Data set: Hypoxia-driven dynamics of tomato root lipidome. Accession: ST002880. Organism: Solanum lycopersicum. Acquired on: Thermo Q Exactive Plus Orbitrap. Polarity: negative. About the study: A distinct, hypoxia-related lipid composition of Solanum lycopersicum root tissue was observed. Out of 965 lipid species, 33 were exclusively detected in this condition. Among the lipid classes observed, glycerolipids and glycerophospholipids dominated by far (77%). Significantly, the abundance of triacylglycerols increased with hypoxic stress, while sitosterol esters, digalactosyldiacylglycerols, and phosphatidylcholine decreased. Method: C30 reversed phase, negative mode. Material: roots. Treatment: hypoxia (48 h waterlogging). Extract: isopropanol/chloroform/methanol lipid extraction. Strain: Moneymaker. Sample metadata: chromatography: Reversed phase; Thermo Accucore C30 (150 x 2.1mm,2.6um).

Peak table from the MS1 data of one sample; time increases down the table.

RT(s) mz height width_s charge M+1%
1999 112.9977 9.4e4 10 - -
1999 112.9721 6.2e4 41 - -
2001 112.9802 2.9e5 24 - -
2001 205.8391 2.1e5 443 - -
2002 112.9445 2.7e5 15 - -
2005 113.0239 2.4e5 11 - -
2007 112.9458 2.6e5 11 - -
2014 112.9976 9.1e4 24 - -
2015 113.0234 3.5e5 8 - -
2015 112.9728 5.8e4 44 - -
2015 180.0658 5.7e4 315 - -
2017 209.8333 6.9e4 295 - -
2018 112.9804 2.9e5 34 - -
2023 656.3386 5.1e4 135 - -
2025 112.9907 7.3e4 42 - -
2027 112.9449 2.7e5 29 - -
2030 112.9970 8.5e4 16 - -
2031 112.9805 2.7e5 31 - -
2031 158.8921 1.0e5 31 - -
2038 112.9977 8.3e4 23 - -
2040 527.8737 7.4e4 177 1 55
2041 158.8920 8.8e4 8 - -
2044 163.0027 5.7e4 635 - -
2046 113.0229 3.8e5 29 - -
2046 158.8921 1.1e5 15 - -
2049 112.9802 3.2e5 28 - -
2053 145.0495 4.2e5 105 - -
2057 112.9457 2.8e5 18 - -
2057 119.1065 1.4e5 688 - -
2062 215.0093 7.4e4 260 - -
2064 112.9803 3.3e5 41 - -
2064 169.0497 7.8e4 153 - -
2066 113.0225 3.0e5 19 - -
2066 112.9443 2.3e5 8 - -
2067 113.0235 3.8e5 24 - -
2070 112.9976 7.1e4 34 - -
2070 112.9725 5.9e4 55 - -
2075 112.9446 2.7e5 8 - -
2077 100.9322 4.6e5 15 - -
2080 112.9809 2.7e5 15 - -
2085 195.0850 5.6e4 394 - -
2087 112.9457 2.8e5 29 - -
2087 158.8921 1.1e5 37 - -
2087 190.9998 5.9e4 94 - -
2101 112.9803 3.2e5 65 - -
2101 158.8921 9.6e4 18 - -
2101 112.9976 8.5e4 23 - -
2104 112.9445 2.8e5 19 - -
2111 197.0813 7.1e4 573 - -
2114 459.8864 6.6e4 297 - -
2116 113.0229 3.6e5 28 - -
2119 112.9803 3.4e5 67 - -
2121 158.8921 1.1e5 21 - -
2122 100.9322 4.9e5 97 - -
2126 112.9448 2.9e5 10 - -
2126 100.9447 6.8e4 105 - -
2126 306.9193 5.9e4 18 - -
2132 500.2016 7.4e4 564 - -
2134 166.0500 6.8e4 538 - -
2137 112.9973 9.6e4 44 - -
2139 113.0230 3.8e5 16 - -
2139 158.8919 9.8e4 8 - -
2140 212.8452 5.7e4 26 - -
2145 112.9875 2.9e5 347 - -
2148 112.9460 2.7e5 34 - -
2148 354.2158 8.2e4 551 - -
2153 112.9975 5.8e4 15 - -
2160 112.9976 9.6e4 19 - -
2160 112.9717 7.5e4 6 - -
2161 112.9803 3.4e5 44 - -
2161 112.9446 2.8e5 26 - -
2161 438.2093 2.7e5 440 - -
2163 167.0704 6.6e4 156 - -
2169 113.0230 3.7e5 32 - -
2179 113.0237 3.3e5 10 - -
2179 139.0057 8.2e4 592 - -
2181 112.9807 3.1e5 39 - -
2182 158.8921 1.0e5 18 - -
2186 112.9976 8.3e4 16 - -
2189 113.0241 2.5e5 8 - -
2190 112.9456 2.9e5 11 - -
2192 112.9804 3.7e5 19 - -
2194 158.8921 1.0e5 16 - -
2194 112.9975 9.3e4 21 - -
2194 112.9716 6.0e4 13 - -
2200 497.2522 7.3e4 128 - -
2202 345.9091 5.1e4 154 - -
2207 112.9803 3.2e5 28 - -
2207 112.9449 2.8e5 13 - -
2208 158.8920 1.1e5 16 - -
2210 179.0553 6.6e4 92 - -
2212 475.1794 5.4e4 47 - -
2213 112.9805 3.0e5 23 - -
2218 112.9907 1.1e5 118 - -
2220 100.9322 4.1e5 18 - -
2231 113.0233 3.8e5 21 - -
2233 112.9803 3.2e5 21 - -
2236 239.0671 1.1e5 678 - -
2237 598.1912 1.2e5 339 - -
2237 158.8920 9.3e4 8 - -
2242 113.0241 2.3e5 16 - -
2249 112.9804 3.3e5 32 - -
2249 158.8921 1.1e5 21 - -
2249 201.0762 9.4e4 288 - -
2252 113.0229 3.5e5 15 - -
2254 112.9975 9.7e4 36 - -
2255 112.9445 2.6e5 18 - -
2255 250.9646 8.7e4 357 - -
2257 112.9990 5.1e4 10 - -
2265 413.8965 1.1e5 149 - -
2265 248.9735 5.4e4 29 - -
2270 103.0386 2.5e5 888 - -
2270 112.9444 2.4e5 8 - -
2270 473.1825 1.6e5 524 - -
2272 158.8919 1.0e5 6 - -
2273 112.9804 3.4e5 42 - -
2273 483.2115 1.5e5 407 - -
2275 112.9976 1.1e5 21 - -
2276 112.9452 3.0e5 49 - -
2276 113.0243 1.4e5 10 - -
2276 152.9948 9.3e4 655 - -
2278 553.2051 1.1e5 269 - -
2280 138.0185 4.7e5 193 - -
2281 113.0229 3.8e5 8 - -
2281 112.9465 1.5e5 5 - -
2283 453.2261 7.2e4 143 - -
2288 314.0972 1.0e5 474 - -
2293 112.9974 8.0e4 6 - -
2293 112.9726 5.2e4 23 - -
2294 132.9222 5.1e5 19 - -
2294 113.0229 3.9e5 16 - -
2294 112.9803 3.4e5 41 - -
2294 225.0612 1.6e5 970 - -
2297 215.8681 5.4e4 47 - -
2301 597.1889 3.3e5 313 - -
2301 249.9780 2.7e5 487 - -
2301 187.9410 1.3e5 11 - -
2301 496.1890 7.5e4 219 - -
2301 229.9370 6.9e4 10 - -
2301 224.9989 5.1e4 23 - -
2302 232.9297 4.3e5 15 - -
2302 201.9402 3.1e5 149 - -
2302 202.9391 2.8e5 242 - -
2302 198.9411 2.8e5 193 - -
2302 200.9394 1.7e5 128 - -
2302 203.9404 1.6e5 242 - -
2302 102.9553 9.0e4 297 - -
2302 303.9135 8.4e4 6 - -
2302 583.1365 8.4e4 8 1 42
2302 104.9524 5.1e4 122 - -
2304 238.9320 4.7e5 49 - -
2304 204.9398 3.8e5 324 - -
2304 264.9344 3.3e5 6 - -
2304 235.9308 3.2e5 15 - -
2304 452.9228 2.9e5 6 - -
2304 112.9459 2.6e5 21 - -
2304 114.9884 2.3e5 493 - -
2304 113.0239 1.9e5 15 - -
2304 206.9419 1.7e5 75 - -
2304 127.0364 1.6e5 8 - -
2304 139.0025 1.5e5 1038 - -
2304 400.9091 1.4e5 8 - -
2306 260.9162 3.5e5 11 - -
2306 117.9176 3.2e5 6 - -
2306 195.9914 2.8e5 6 - -
2306 149.9357 2.2e5 6 - -
2306 262.9117 1.4e5 8 - -
2306 328.9038 1.4e5 5 - -
2306 157.0107 1.1e5 10 - -
2306 329.9015 1.0e5 8 - -
2306 134.9199 9.7e4 8 - -
2306 164.9466 9.1e4 5 - -
2306 230.9865 7.5e4 6 - -
2306 397.8890 7.2e4 6 - -
2306 130.9564 6.9e4 6 - -
2306 396.8909 6.2e4 6 - -
2307 157.8999 2.3e5 10 - -
2307 118.9312 1.9e5 10 - -
2307 176.8868 7.1e4 18 - -
2309 228.9054 4.3e5 10 - -
2309 312.8363 4.2e5 5 1 15
2309 160.8917 4.2e5 29 - -
2309 146.9205 3.9e5 10 - -
2309 156.8938 3.8e5 29 - -
2309 125.9276 3.3e5 6 - -
2309 118.9351 3.3e5 16 - -
2309 101.9227 3.2e5 6 - -
2309 192.8897 3.2e5 22 - -
2309 186.8872 3.0e5 24 - -
2309 261.9141 2.9e5 11 - -
2309 144.0655 2.5e5 183 - -
2309 161.8930 2.4e5 30 - -
2309 164.8945 2.3e5 24 - -
2309 158.8920 2.2e5 16 - -
2309 176.9124 2.1e5 11 - -
2309 115.9150 1.9e5 14 - -
2309 161.9175 1.9e5 8 - -
2309 116.9237 1.8e5 25 - -
2309 116.8858 1.8e5 30 - -
2309 116.9229 1.6e5 11 - -
2309 280.8983 1.5e5 8 - -
2309 115.9405 1.3e5 16 - -
2309 143.8978 1.1e5 13 - -
2309 116.9212 1.0e5 18 - -
2309 159.9819 9.4e4 14 - -
2309 144.8967 8.1e4 22 - -
2309 195.0328 7.7e4 40 - -
2309 158.0813 7.7e4 245 - -
2309 132.8720 6.9e4 27 - -
2309 328.8313 6.8e4 6 - -
2309 295.0064 6.7e4 27 - -
2309 226.9626 6.7e4 13 - -
2309 155.8859 6.3e4 19 - -
2309 172.8889 5.1e4 39 - -
2310 335.8560 4.6e5 11 - -
2310 332.8550 4.4e5 10 - -
2310 338.8576 4.0e5 13 - -
2310 159.8928 3.8e5 29 - -
2310 236.0826 3.7e5 13 - -
2310 134.9206 3.4e5 22 - -
2310 228.8534 3.3e5 10 - -
2310 117.9237 2.6e5 32 - -
2310 275.8957 2.5e5 5 - -
2310 235.0847 2.4e5 14 - -
2310 115.9593 2.1e5 25 - -
2310 116.9314 2.0e5 22 - -
2310 115.9235 1.9e5 70 - -
2310 116.9677 1.9e5 13 - -
2310 197.8559 1.8e5 5 - -
2310 116.9306 1.6e5 11 - -
2310 244.8230 1.5e5 8 - -
2310 106.9170 1.3e5 54 - -
2310 243.9057 1.1e5 6 - -
2310 237.0802 1.1e5 14 - -
2310 242.8231 1.1e5 5 - -
2310 415.8813 1.0e5 5 - -
2310 150.8884 1.0e5 13 - -
2310 299.7763 9.6e4 5 - -
2310 146.8974 9.4e4 22 - -
2310 202.9283 9.2e4 8 - -
2310 193.0273 9.2e4 14 - -
2310 214.9087 8.7e4 8 - -
2310 159.0388 8.6e4 18 - -
2310 248.8257 8.6e4 6 - -
2310 119.0336 8.3e4 22 - -
2310 161.8846 8.1e4 24 - -
2310 115.9131 8.0e4 14 - -
2310 260.8435 7.7e4 9 - -
2310 119.9332 7.4e4 6 - -
2310 132.9792 7.2e4 19 - -
2310 210.8482 6.8e4 17 - -
2310 158.9230 6.6e4 10 - -
2310 116.9326 5.9e4 64 - -
2310 229.8536 5.7e4 9 - -
2310 305.8967 5.6e4 13 - -
2310 351.9070 5.5e4 9 - -
2312 128.9273 2.0e5 51 - -
2312 115.8784 1.9e5 25 - -
2312 246.8236 1.5e5 13 - -
2312 115.9227 1.4e5 16 - -
2312 390.8704 6.8e4 35 - -
2312 201.8488 6.7e4 8 - -
2312 175.8878 5.2e4 27 - -
2314 222.0304 7.2e4 22 - -
2314 142.8970 5.9e4 13 - -
2315 184.8890 4.7e5 26 - -
2315 189.8882 2.9e5 24 - -
2315 178.8875 7.9e4 34 - -
2315 158.8850 7.8e4 16 - -
2315 196.8782 6.5e4 19 - -
2315 191.8830 6.4e4 19 - -
2315 140.8988 5.9e4 24 - -
2317 147.9201 5.1e5 81 - -
2317 193.0377 1.3e5 78 - -
2317 229.9369 6.7e4 19 - -
2318 148.9379 2.1e5 64 - -
2318 104.9276 6.4e4 21 - -
2320 194.8826 6.6e4 22 - -
2320 192.8820 6.0e4 29 - -
2320 196.8847 5.2e4 19 - -
2322 212.8489 7.7e4 17 - -
2323 362.8755 1.5e5 49 - -
2326 100.9245 5.1e5 29 - -
2326 116.9690 7.7e4 35 - -
2328 199.8825 7.0e4 40 - -
2331 115.8796 1.3e5 16 - -
2331 116.8870 7.5e4 37 - -
2333 135.8936 1.3e5 54 - -
2333 117.0544 9.3e4 106 - -
2333 112.9978 8.8e4 34 - -
2336 115.9607 1.5e5 38 - -
2338 144.9279 1.1e5 43 - -
2339 115.9151 1.6e5 25 - -
2339 144.9165 1.2e5 46 - -
2339 116.9235 1.1e5 35 - -
2341 189.0074 8.7e4 48 - -
2347 144.9782 1.1e5 73 - -
2349 117.9238 2.3e5 100 - -
2349 150.9153 7.4e4 22 - -
2350 127.0388 8.7e4 41 - -
2352 144.9168 1.2e5 43 - -
2352 158.9676 6.5e4 53 - -
2353 144.8664 1.1e5 10 - -
2353 188.1002 9.1e4 13 - -
2360 178.9481 5.7e4 69 - -
2363 144.9283 1.1e5 35 - -
2365 118.9314 1.4e5 75 - -
2366 115.9150 1.7e5 35 - -
2366 144.9164 1.3e5 45 - -
2368 100.9245 4.2e5 11 - -
2371 323.8847 6.1e4 54 - -
2373 116.9237 1.1e5 22 - -
2377 148.9379 1.7e5 48 - -
2377 176.9123 1.7e5 10 - -
2377 116.9690 7.1e4 16 - -
2377 158.9676 6.5e4 27 - -
2377 112.9799 5.3e4 18 - -
2377 132.9170 5.2e4 37 - -
2381 112.9805 6.2e4 10 - -
2382 127.0387 6.1e4 6 - -
2385 100.9245 4.7e5 16 - -
2385 115.9153 1.6e5 38 - -
2387 116.9235 1.2e5 29 - -
2389 115.8797 1.4e5 47 - -
2392 100.9245 4.0e5 10 - -
2392 147.9201 3.8e5 60 - -
2392 193.9308 9.6e4 38 - -
2395 112.9978 7.5e4 30 - -
2400 193.9308 9.7e4 18 - -
2401 130.9277 3.9e5 32 - -
2407 115.9152 1.7e5 23 - -
2407 144.9174 1.0e5 16 - -
2409 144.9165 1.3e5 38 - -
2409 112.9801 5.9e4 10 - -
2411 115.9152 1.4e5 30 - -
2411 139.0025 1.1e5 57 - -
2411 132.8990 7.2e4 45 - -
2413 115.9252 7.0e4 38 - -
2415 127.0389 8.7e4 65 - -
2417 115.9592 1.4e5 18 - -
2427 148.9379 1.3e5 33 - -
2428 100.9245 4.4e5 22 - -
2430 130.9277 3.7e5 25 - -
2430 112.9977 5.3e4 9 - -
2432 116.9691 5.4e4 21 - -
2433 115.8785 1.4e5 41 - -
2434 132.9274 5.2e4 22 - -
2436 116.8870 6.1e4 16 - -
2440 117.9239 1.9e5 20 - -
2443 116.9236 8.5e4 14 - -
2447 158.9676 5.4e4 34 - -
